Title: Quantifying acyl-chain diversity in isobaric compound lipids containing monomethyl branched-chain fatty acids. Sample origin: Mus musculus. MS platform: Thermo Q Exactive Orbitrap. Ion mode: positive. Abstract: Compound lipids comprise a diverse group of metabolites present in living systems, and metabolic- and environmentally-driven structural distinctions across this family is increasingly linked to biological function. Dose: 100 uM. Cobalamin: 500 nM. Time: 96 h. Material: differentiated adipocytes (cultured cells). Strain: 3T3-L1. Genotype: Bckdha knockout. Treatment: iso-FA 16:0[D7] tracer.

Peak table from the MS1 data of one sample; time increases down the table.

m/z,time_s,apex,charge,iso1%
826.7761,1603,1.3e6,-,-
732.5528,1603,1.3e6,-,-
801.7669,1603,9.7e5,1,52
937.8898,1603,9.5e5,1,56
836.8421,1603,9.3e5,1,55
864.8722,1603,7.5e5,-,-
803.7810,1603,7.3e5,-,-
907.7705,1603,6.3e5,1,51
981.9544,1603,5.6e5,1,76
967.9383,1603,5.5e5,-,-
799.7511,1603,4.5e5,-,-
853.7256,1603,4.5e5,-,-
827.7103,1603,4.2e5,-,-
872.7689,1603,4.1e5,-,-
825.6943,1603,3.9e5,-,-
766.6912,1603,3.7e5,-,-
790.6911,1603,3.6e5,-,-
547.4713,1603,3.2e5,-,-
878.8536,1605,1.6e6,1,62
980.8620,1605,3.1e5,1,78
549.4873,1606,3.5e6,1,41
837.8070,1606,1.7e6,-,-
892.8672,1606,1.2e6,-,-
850.8220,1607,1.3e6,1,55
864.8371,1607,1.2e6,1,62
919.8838,1607,6.3e5,1,51
829.7031,1607,6.0e5,1,45
1681.5563,1607,5.6e5,1,123
955.9381,1608,3.6e6,1,63
941.9230,1608,3.0e6,1,66
906.7894,1608,1.6e6,1,62
612.5930,1608,6.7e5,1,40
948.7704,1608,2.9e5,-,-
884.8540,1609,3.0e6,-,-
969.9540,1609,2.9e6,1,61
927.9071,1609,2.5e6,1,60
565.5901,1609,6.5e5,1,31
1758.6425,1609,6.0e5,1,118
1101.9808,1609,2.9e5,1,60
822.8631,1609,9.6e5,1,52
1074.9622,1609,6.6e5,1,74
942.8490,1609,3.8e5,1,47
787.7147,1610,1.2e6,1,56
523.4713,1610,1.2e6,1,34
765.7326,1610,1.2e6,1,52
917.8674,1610,9.3e5,1,63
935.8022,1610,9.0e5,1,56
838.8195,1610,3.5e5,1,60
824.8062,1610,2.9e5,1,54
820.7383,1611,2.8e6,1,60
867.8505,1611,1.2e6,1,50
889.8773,1611,1.1e6,-,-
830.8014,1611,1.1e6,-,-
818.7226,1611,1.0e6,1,59
792.7072,1611,6.4e5,1,43
858.7910,1611,6.0e5,-,-
958.8765,1611,6.0e5,1,63
905.9108,1611,5.5e5,1,73
852.8363,1611,5.1e5,1,44
601.5184,1611,3.6e5,1,40
986.9090,1611,3.2e5,-,-
866.8497,1611,3.0e5,-,-
1079.9203,1611,2.9e5,1,72
1732.6290,1612,5.2e5,1,89
893.8680,1613,1.2e6,1,63
863.7903,1613,3.0e5,-,-
915.9061,1614,3.4e6,1,57
858.8377,1614,3.2e6,-,-
943.9375,1614,2.8e6,1,66
901.8910,1614,2.4e6,1,64
586.5780,1614,2.2e6,1,41
928.8314,1614,2.1e6,1,71
880.7743,1614,1.3e6,1,54
1706.6110,1614,7.0e5,1,83
829.8346,1614,5.8e5,1,43
1100.9786,1614,3.7e5,-,-
933.7889,1614,3.1e5,1,67
836.7674,1615,3.4e5,-,-
1751.5965,1616,5.3e5,1,125
974.9101,1616,2.3e6,1,66
960.8942,1616,1.9e6,1,64
584.5622,1616,1.8e6,1,51
946.8777,1616,1.8e6,1,63
988.9257,1616,1.7e6,1,70
925.7613,1616,1.1e6,1,64
860.7774,1616,3.1e5,-,-
831.9214,1617,5.2e5,1,61
936.8375,1618,5.3e5,1,85
904.9256,1618,4.5e5,-,-
846.7906,1618,4.5e5,1,60
899.8751,1619,9.7e5,-,-
1725.5834,1619,3.1e5,1,98
1770.5693,1620,4.5e5,1,129
803.8188,1620,3.4e5,1,54
530.5520,1620,3.4e5,-,-
848.8058,1621,5.8e5,1,62
605.5498,1622,3.4e6,1,52
558.5467,1622,2.5e6,-,-
899.7451,1622,2.4e6,1,60
941.7284,1622,4.1e5,-,-
951.7580,1622,3.8e5,1,57
1744.5551,1622,1.4e6,1,115
912.8346,1622,9.1e5,1,63
815.8186,1623,2.7e6,1,57
850.8938,1623,2.2e6,1,55
559.5501,1624,9.2e5,1,24
369.3510,1624,4.0e5,1,31
865.7625,1624,3.1e5,1,71
860.8058,1625,3.6e6,1,56
873.8603,1625,1.5e6,1,57
603.5340,1625,1.3e6,1,47
910.8224,1625,1.2e6,1,70
886.8210,1626,1.4e6,1,63
1718.5394,1626,8.2e5,1,128
549.5232,1626,6.6e5,1,39
925.8901,1626,6.0e5,1,37
852.8876,1627,1.3e6,1,47
852.8699,1627,5.4e5,-,-
915.7163,1628,3.5e5,1,71
873.7299,1629,2.2e6,1,53
1692.5235,1629,1.6e6,1,111
822.7910,1629,1.1e6,1,53
919.8858,1629,9.8e5,-,-
848.7700,1630,3.2e6,1,61
824.8783,1630,3.2e6,1,57
821.7419,1630,1.9e6,-,-
876.7980,1630,1.6e6,1,62
846.7553,1630,1.3e6,1,64
827.7814,1630,1.2e6,-,-
794.7227,1630,1.0e6,1,56
874.7833,1630,7.5e5,1,64
792.7072,1630,6.3e5,1,61
807.8513,1630,5.9e5,1,52
797.7423,1630,4.1e5,-,-
869.8652,1631,3.1e6,1,63
551.6115,1631,2.6e6,1,36
900.8778,1631,6.1e5,-,-
839.7465,1632,1.1e6,1,61
956.8633,1632,9.3e5,1,71
829.8342,1632,6.6e5,1,60
944.8623,1632,4.2e5,1,65
894.9546,1632,3.6e5,1,44
892.8317,1633,3.5e6,1,59
523.5079,1633,9.6e5,1,39
874.8211,1633,7.0e5,1,58
897.7870,1633,3.0e5,1,69
796.7752,1634,7.0e5,1,67
818.7233,1635,1.7e6,1,49
792.7073,1635,9.2e5,1,66
836.8426,1635,6.9e5,1,60
938.8527,1635,5.0e5,1,78
732.5515,1635,2.9e5,-,-
240.2682,1636,8.3e5,-,-
831.8125,1636,3.5e6,1,55
846.7546,1636,2.0e6,1,63
874.7849,1636,1.8e6,1,57
827.7825,1636,1.7e6,1,57
794.7227,1636,1.5e6,1,59
796.7374,1636,1.4e6,1,45
883.8444,1636,1.4e6,1,70
885.8584,1636,1.3e6,1,58
826.8236,1636,1.2e6,1,61
838.8564,1636,1.1e6,1,55
902.8163,1636,1.0e6,1,68
864.8724,1636,9.1e5,1,58
836.7667,1636,8.1e5,1,51
862.7833,1636,8.1e5,1,61
801.7670,1636,5.7e5,-,-
803.7814,1636,5.6e5,1,49
855.7432,1636,5.6e5,-,-
827.7113,1636,4.9e5,1,45
838.7836,1636,4.8e5,1,56
825.6941,1636,3.2e5,-,-
799.7508,1636,3.0e5,-,-
918.8475,1637,1.2e6,1,68
873.8582,1637,8.9e5,1,62
584.5625,1637,6.1e5,-,-
848.8059,1638,2.9e6,1,58
888.8379,1638,1.4e6,1,65
871.8787,1638,1.1e6,1,56
913.9290,1638,9.9e5,1,57
813.7307,1638,9.6e5,1,61
927.9447,1638,6.7e5,1,64
899.9132,1638,6.4e5,1,61
885.8980,1638,5.3e5,1,60
842.8435,1638,2.9e5,-,-
866.8170,1639,2.7e6,1,62
871.7729,1639,3.2e5,1,88
893.7927,1639,3.2e5,1,80
920.9342,1641,6.8e5,1,57
917.7934,1642,3.3e5,1,68
912.8379,1643,1.3e6,1,63
589.5552,1643,2.8e6,1,43
822.7904,1644,3.0e6,1,59
867.7776,1644,2.3e6,1,63
800.8083,1644,1.7e6,1,58
558.5472,1644,1.3e6,1,34
887.9131,1644,1.1e6,1,64
845.7960,1644,1.1e6,1,55
890.8538,1644,7.9e5,1,62
873.8971,1644,7.8e5,1,62
846.8680,1644,7.6e5,1,33
901.9287,1644,7.2e5,1,63
932.9009,1644,6.6e5,1,68
859.8817,1644,5.4e5,1,58
572.5994,1644,5.1e5,1,44
838.7640,1644,4.4e5,1,45
918.8856,1644,4.3e5,1,89
883.7503,1644,4.0e5,1,60
543.5609,1644,3.6e5,-,-
946.9161,1645,4.4e5,1,92
904.8702,1645,4.3e5,1,67
894.9195,1648,1.4e6,1,70
939.9075,1649,2.2e6,1,65
876.8004,1649,2.2e6,-,-
857.8284,1649,1.9e6,1,61
831.8123,1649,1.4e6,-,-
838.8551,1649,4.7e5,1,59
884.8484,1649,3.6e5,-,-
819.7801,1651,2.6e6,1,58
864.8334,1651,2.4e6,1,55
906.8848,1651,1.8e6,1,64
892.8692,1651,1.3e6,1,56
920.8999,1651,1.2e6,1,77
878.8535,1651,1.1e6,1,58
930.8480,1651,7.2e5,1,68
866.8146,1652,1.9e6,1,57
577.5187,1652,1.9e6,-,-
857.7356,1652,7.9e5,1,65
591.5704,1652,5.0e5,1,46
1102.9949,1652,4.6e5,1,84
896.8876,1653,4.0e5,1,36
535.5084,1655,7.0e5,1,40
846.7545,1656,3.1e6,1,57
876.8006,1656,2.8e6,1,56
818.7237,1656,2.8e6,1,52
794.7229,1656,2.4e6,1,50
827.7826,1656,2.2e6,1,61
855.8137,1656,2.2e6,1,56
857.8287,1656,2.2e6,1,65
831.8122,1656,1.8e6,1,47
792.7075,1656,1.7e6,1,55
874.7854,1656,1.7e6,1,64
796.7381,1656,1.4e6,1,48
663.4536,1656,1.2e6,1,49
549.4878,1656,9.6e5,1,36
834.7548,1656,9.5e5,1,55
801.7674,1656,8.6e5,1,54
808.7386,1656,7.2e5,1,54
883.8444,1656,7.1e5,-,-
862.7848,1656,6.5e5,1,58
803.7815,1656,5.9e5,-,-
806.7233,1656,5.7e5,1,47
902.8147,1656,5.2e5,1,81
732.5528,1656,5.1e5,-,-
890.8141,1656,4.6e5,1,54
760.5847,1656,4.5e5,-,-
766.6910,1656,4.2e5,1,56
864.8753,1656,4.2e5,-,-
790.6919,1656,4.2e5,-,-
872.7739,1656,3.9e5,1,67
799.7508,1656,3.6e5,-,-
860.7711,1656,3.4e5,-,-
751.5619,1656,3.3e5,-,-
768.7066,1656,3.2e5,-,-
825.6948,1656,3.1e5,-,-
853.7260,1656,3.1e5,-,-
958.8798,1656,3.1e6,1,70
1076.9793,1656,5.3e5,1,81
963.8353,1656,3.8e5,1,65
884.8208,1657,2.3e6,1,77
613.5708,1657,8.8e5,1,49
565.5512,1658,1.3e6,1,41
839.8215,1658,1.1e6,1,28
369.3513,1658,1.0e6,1,29
551.5033,1659,3.5e6,1,36
793.7645,1659,3.4e6,1,54
880.8691,1659,1.9e6,1,64
866.8533,1659,1.3e6,1,65
894.8844,1659,1.2e6,1,77
852.8377,1659,9.9e5,1,56
960.8888,1659,9.0e5,-,-
831.7204,1660,8.0e5,1,52
509.4930,1660,4.0e5,1,37
914.8530,1661,5.6e5,1,63
937.8196,1662,9.8e5,1,75
1002.9426,1662,4.2e5,1,70
858.8025,1662,3.7e5,1,63
961.8943,1662,3.2e5,-,-
850.8230,1662,3.0e5,1,61
1016.9579,1662,3.0e5,1,68
892.8318,1662,8.3e5,-,-
957.9544,1662,3.6e5,1,73
829.7979,1665,2.3e6,1,60
876.8008,1665,1.9e6,1,60
857.8290,1665,1.8e6,1,49
846.7546,1665,1.8e6,1,62
818.7233,1665,1.6e6,1,56
827.7823,1665,1.4e6,1,55
794.7230,1665,1.4e6,1,56
855.8137,1665,1.3e6,1,61
831.8125,1665,1.3e6,1,47
878.8145,1665,1.0e6,1,50
874.7857,1665,9.9e5,1,74
792.7075,1665,8.8e5,1,51
796.7382,1665,7.5e5,1,55
836.7683,1665,5.3e5,1,46
801.7669,1665,5.1e5,1,53
883.8447,1665,5.0e5,-,-
834.7550,1665,4.7e5,1,64
836.8437,1665,4.7e5,1,67
904.8308,1665,4.5e5,1,69
838.8583,1665,4.0e5,1,62
902.8168,1665,3.9e5,-,-
862.7843,1665,3.9e5,1,69
864.7984,1665,3.8e5,1,57
885.8624,1665,3.7e5,1,78
803.7820,1665,3.5e5,1,51
864.8716,1665,3.3e5,1,60
869.8661,1665,3.2e5,1,55
732.5523,1665,3.2e5,-,-
724.7181,1665,3.0e5,1,52
888.8384,1666,5.3e5,-,-
878.8151,1670,9.2e5,1,59
852.7979,1670,9.2e5,1,56
948.8943,1670,5.0e5,1,62
904.8310,1670,3.5e5,1,84
911.8037,1670,1.9e6,1,67
976.9268,1670,7.9e5,1,80
990.9422,1670,6.6e5,1,71
935.8792,1670,6.5e5,-,-
962.9107,1670,5.7e5,1,72
927.7778,1671,4.3e5,1,66
551.5391,1671,3.7e5,1,37
843.8502,1671,3.3e5,-,-
877.8040,1672,9.5e5,-,-
858.8326,1672,8.8e5,1,48
838.8557,1672,3.3e5,-,-
797.7419,1672,3.0e5,-,-
850.7845,1673,3.3e6,-,-
855.8137,1673,1.1e6,-,-
825.7730,1673,1.1e6,-,-
832.8164,1673,5.7e5,1,31
902.8152,1673,3.5e5,1,78
864.7992,1673,3.4e5,1,51
848.7696,1675,3.6e6,1,58
820.7385,1675,3.4e6,1,56
824.7683,1675,2.2e6,-,-
829.7976,1675,1.9e6,1,57
851.7883,1675,1.7e6,-,-
857.8288,1675,1.5e6,-,-
876.8005,1675,1.5e6,-,-
846.7542,1675,1.4e6,1,62
818.7231,1675,1.1e6,1,60
831.8122,1675,1.1e6,-,-
794.7226,1675,1.1e6,1,54
827.7821,1675,1.1e6,1,60
874.7852,1675,8.7e5,1,68
792.7070,1675,7.7e5,1,49
796.7378,1675,6.3e5,-,-
856.8172,1675,6.0e5,-,-
862.7845,1675,4.4e5,-,-
836.7701,1675,4.4e5,1,53
834.7542,1675,4.3e5,1,63
801.7666,1675,3.8e5,1,56
836.8410,1675,3.6e5,1,68
826.7765,1675,3.4e5,-,-
885.8571,1675,3.3e5,-,-
853.7250,1675,3.2e5,1,52
864.8724,1675,3.2e5,1,73
827.7106,1675,3.1e5,1,48
549.4878,1675,2.9e5,-,-
825.6947,1675,2.9e5,-,-
808.7384,1675,2.9e5,-,-
885.7879,1677,1.9e6,1,59
950.9105,1677,1.2e6,1,64
886.8372,1677,9.4e5,1,63
964.9260,1677,8.5e5,1,73
936.8943,1677,6.8e5,1,65
922.8775,1677,4.9e5,1,55
579.5344,1677,4.7e5,1,47
850.8225,1677,3.2e5,1,60
901.7619,1678,4.3e5,1,67
862.8224,1680,6.7e5,1,66
852.9098,1680,5.5e5,1,63
605.5502,1680,2.9e5,1,49
897.8977,1682,3.5e5,1,65
946.8791,1684,3.8e5,1,67
806.7957,1684,7.6e5,1,66
871.8819,1685,1.3e6,1,62
570.5835,1685,3.3e5,1,43
598.6149,1685,2.9e5,-,-
836.8065,1687,4.4e5,1,50
876.8379,1688,4.4e5,-,-
873.8913,1688,2.9e5,-,-
1027.9969,1692,3.2e5,1,63
920.8620,1692,3.9e5,1,61
829.7980,1693,3.7e6,1,50
846.7546,1693,2.6e6,1,57
876.8004,1693,2.5e6,1,62
